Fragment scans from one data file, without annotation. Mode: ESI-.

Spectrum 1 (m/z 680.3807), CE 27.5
61.9883 100

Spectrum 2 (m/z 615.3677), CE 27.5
57.0344 46
59.0136 46
61.9883 74
78.9591 100
137.0965 41
145.0288 46
152.9959 72
163.0397 54
255.2331 46
385.2208 42
410.7250 48
597.3975 62

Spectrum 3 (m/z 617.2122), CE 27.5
78.9592 13
96.9603 100
96.9694 19

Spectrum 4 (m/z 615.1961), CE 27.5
78.9591 23
79.9574 3
96.9601 100
96.9696 40

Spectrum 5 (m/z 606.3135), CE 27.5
61.9883 100

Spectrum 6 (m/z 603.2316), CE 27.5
59.0138 5
61.9884 6
71.0139 4
78.9591 17
89.0247 3
96.9602 100
96.9695 23
173.0455 6
191.0561 5
429.1735 4
603.2265 4

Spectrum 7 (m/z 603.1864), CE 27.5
59.0138 4
61.9883 17
78.9591 17
89.0246 3
96.9602 100
96.9694 23
191.0566 5

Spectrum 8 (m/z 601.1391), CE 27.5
78.9591 56
96.9697 100
601.1395 4

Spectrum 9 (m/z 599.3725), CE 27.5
61.9883 100
79.0201 42
235.7367 53
341.8548 46
515.4503 43

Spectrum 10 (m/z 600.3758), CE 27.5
59.3084 3
61.9884 100
69.2331 37
98.2062 6
143.2203 4
147.2076 4
252.1821 4

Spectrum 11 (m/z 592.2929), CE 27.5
78.9592 4
96.9602 100

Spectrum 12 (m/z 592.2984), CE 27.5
61.9883 100

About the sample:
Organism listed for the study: Ilex latifolia
MS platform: Q Exactive
Study: Reference metabolome of Ilex latifolia, several tissues, redundant spectra removed
